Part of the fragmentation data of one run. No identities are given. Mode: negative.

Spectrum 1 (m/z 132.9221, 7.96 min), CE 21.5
strong (>30%): 115.9193
medium (5-30%): 132.9221 100.9320
weak (<5%): 116.9195

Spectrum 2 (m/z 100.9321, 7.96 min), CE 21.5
strong (>30%): 100.9321 100.9244 99.9243
weak (<5%): 100.9590 100.9021

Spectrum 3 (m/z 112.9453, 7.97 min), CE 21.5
strong (>30%): 68.9942

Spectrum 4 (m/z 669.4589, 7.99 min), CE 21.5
strong (>30%): 669.4581
medium (5-30%): 499.3641 431.2277 187.0961
weak (<5%): 321.2388 303.1871 243.1228 214.9366 125.0954 73.0641

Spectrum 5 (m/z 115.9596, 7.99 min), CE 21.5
strong (>30%): 99.9243
medium (5-30%): 115.9573

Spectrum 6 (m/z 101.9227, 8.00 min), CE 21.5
strong (>30%): 101.9227 99.9243

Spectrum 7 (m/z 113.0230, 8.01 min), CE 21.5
strong (>30%): 68.9942

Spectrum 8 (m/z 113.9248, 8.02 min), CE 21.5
strong (>30%): 113.9248 69.9976 68.9942
medium (5-30%): 97.9299
weak (<5%): 98.9503

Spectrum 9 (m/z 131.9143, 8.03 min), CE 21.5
strong (>30%): 115.9193
medium (5-30%): 100.9321 99.9243
weak (<5%): 71.1290 71.1248

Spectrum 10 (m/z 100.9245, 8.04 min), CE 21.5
strong (>30%): 100.9321 100.9244 99.9243
weak (<5%): 100.8923

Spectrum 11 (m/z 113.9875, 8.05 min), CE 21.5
strong (>30%): 69.9976 68.9942
medium (5-30%): 113.9876 97.9297
weak (<5%): 59.9060

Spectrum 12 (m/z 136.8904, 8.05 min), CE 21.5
strong (>30%): 136.8904
medium (5-30%): 124.8508 93.0445 93.0332
weak (<5%): 60.9492 59.0662

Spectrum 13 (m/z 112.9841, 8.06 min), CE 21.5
strong (>30%): 68.9942
medium (5-30%): 112.9842

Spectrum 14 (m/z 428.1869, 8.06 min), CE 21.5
strong (>30%): 383.1891 144.9223 115.9193 99.9242
medium (5-30%): 169.1880 119.0487 110.1182 100.9322 63.0505 50.0312

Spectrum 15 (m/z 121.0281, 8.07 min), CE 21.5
strong (>30%): 121.0281
medium (5-30%): 71.1285 71.1246
weak (<5%): 73.6755

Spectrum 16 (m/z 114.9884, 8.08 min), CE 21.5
strong (>30%): 99.9243
medium (5-30%): 114.9882 97.9297 68.9942

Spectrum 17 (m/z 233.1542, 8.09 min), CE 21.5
strong (>30%): 233.1542
weak (<5%): 143.1441 81.9433 79.9509 59.0813

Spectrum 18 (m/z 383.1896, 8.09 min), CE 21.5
strong (>30%): 383.1894
weak (<5%): 361.9375 321.6527 305.0805 116.9271 59.0848

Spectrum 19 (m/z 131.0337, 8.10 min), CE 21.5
strong (>30%): 113.9248 99.9242
medium (5-30%): 131.0341 87.0437 72.9871

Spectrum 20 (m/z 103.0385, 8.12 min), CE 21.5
strong (>30%): 100.9245 57.0330
medium (5-30%): 103.0386 59.0487

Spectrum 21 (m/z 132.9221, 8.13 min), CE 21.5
strong (>30%): 115.9193
medium (5-30%): 132.9221 100.9321
weak (<5%): 116.9193

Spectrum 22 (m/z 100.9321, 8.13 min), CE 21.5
strong (>30%): 100.9321
weak (<5%): 71.8762

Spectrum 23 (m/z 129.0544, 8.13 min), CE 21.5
strong (>30%): 115.8365 115.0400 109.9811 99.9242 85.0281 50.0064

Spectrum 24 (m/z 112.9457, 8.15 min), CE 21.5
strong (>30%): 68.9942

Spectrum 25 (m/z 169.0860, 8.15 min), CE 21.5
strong (>30%): 169.0856 125.0957 70.3280
medium (5-30%): 123.0800 72.4719 71.3075

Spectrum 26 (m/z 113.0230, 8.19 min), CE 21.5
strong (>30%): 68.9942

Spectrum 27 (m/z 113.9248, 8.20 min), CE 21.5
strong (>30%): 113.9248 69.9976 68.9942
medium (5-30%): 97.9301
weak (<5%): 59.0487

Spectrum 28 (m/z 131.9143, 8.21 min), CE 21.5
strong (>30%): 115.9193
medium (5-30%): 100.9321 99.9243

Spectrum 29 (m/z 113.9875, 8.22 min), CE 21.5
strong (>30%): 69.9976 68.9942
medium (5-30%): 113.9874 97.9299
weak (<5%): 59.0487

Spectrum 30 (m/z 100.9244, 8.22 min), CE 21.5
strong (>30%): 100.9321 100.9245 99.9243
weak (<5%): 100.9030

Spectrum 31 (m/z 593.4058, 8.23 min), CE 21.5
strong (>30%): 318.3840 145.8638 57.9818 53.8966

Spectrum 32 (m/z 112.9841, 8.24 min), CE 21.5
strong (>30%): 68.9942
medium (5-30%): 112.9841
weak (<5%): 69.2302

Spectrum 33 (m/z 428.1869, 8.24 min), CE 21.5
strong (>30%): 383.1894 144.9221 115.9193 99.9242
medium (5-30%): 100.9321
weak (<5%): 312.2731 170.9611 68.9347

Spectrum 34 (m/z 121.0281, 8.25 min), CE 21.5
strong (>30%): 121.0281
weak (<5%): 90.1261 59.0263

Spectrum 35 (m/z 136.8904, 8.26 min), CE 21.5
strong (>30%): 136.8903 70.0082
medium (5-30%): 93.0441 93.0330
weak (<5%): 120.8942 74.8825 59.9637

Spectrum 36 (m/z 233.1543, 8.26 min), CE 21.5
strong (>30%): 233.1542 69.3647
weak (<5%): 210.1494 132.8649 120.3360 74.2754

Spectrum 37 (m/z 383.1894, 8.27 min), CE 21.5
strong (>30%): 383.1896
medium (5-30%): 116.9271 68.9098
weak (<5%): 199.1427 165.1966 150.8732 79.0350 67.9878

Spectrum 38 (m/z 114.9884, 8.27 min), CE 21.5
strong (>30%): 99.9243 68.9942
medium (5-30%): 97.9300 70.9517 70.9474
weak (<5%): 114.9882 95.0754

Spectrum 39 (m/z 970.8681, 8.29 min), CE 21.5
strong (>30%): 158.9744 115.9193
medium (5-30%): 156.9798 100.9322
weak (<5%): 502.8029 354.0176 307.9311 213.1045 80.9756

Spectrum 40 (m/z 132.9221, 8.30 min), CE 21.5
strong (>30%): 115.9193
medium (5-30%): 132.9221 100.9321
weak (<5%): 116.9193 71.0684

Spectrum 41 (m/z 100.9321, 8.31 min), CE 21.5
strong (>30%): 100.9320
weak (<5%): 81.0239

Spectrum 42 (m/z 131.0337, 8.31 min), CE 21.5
strong (>30%): 113.9248 99.9242 69.9997
medium (5-30%): 89.9250 87.0438 51.9429

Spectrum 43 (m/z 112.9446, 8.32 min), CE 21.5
strong (>30%): 68.9942

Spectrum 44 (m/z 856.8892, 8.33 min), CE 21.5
strong (>30%): 700.9615 547.6278 533.4991 438.8280 391.4727 219.0040 216.1666 154.8862 75.0340

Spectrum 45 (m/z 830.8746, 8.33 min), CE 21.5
strong (>30%): 778.5377 725.8040 710.9202 618.3360 611.5251 515.5385 378.8282 242.7872 148.8745 139.0760 83.9268

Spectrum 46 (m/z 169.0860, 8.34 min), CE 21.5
strong (>30%): 169.0858 125.0957 69.9201
medium (5-30%): 69.9242

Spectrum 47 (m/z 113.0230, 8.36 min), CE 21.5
strong (>30%): 68.9942

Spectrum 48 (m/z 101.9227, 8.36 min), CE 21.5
strong (>30%): 101.9228 99.9243

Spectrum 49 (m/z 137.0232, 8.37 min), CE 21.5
strong (>30%): 137.0235 93.0330
medium (5-30%): 93.0445 61.0595

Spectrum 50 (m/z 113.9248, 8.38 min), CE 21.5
strong (>30%): 113.9248 69.9975 68.9942
medium (5-30%): 97.9298

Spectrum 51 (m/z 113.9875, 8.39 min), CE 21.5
strong (>30%): 69.9976 68.9942
medium (5-30%): 113.9876 97.9298
weak (<5%): 61.9684 59.0486

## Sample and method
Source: Solanum lycopersicum
Instrument: Thermo Q Exactive Plus Orbitrap
This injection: method: C30 reversed phase, negative mode; treatment: hypoxia (48 h waterlogging); extract: isopropanol/chloroform/methanol lipid extraction; material: roots; strain: Moneymaker; chromatography: Reversed phase; Thermo Accucore C30 (150 x 2.1mm,2.6um)
Dataset: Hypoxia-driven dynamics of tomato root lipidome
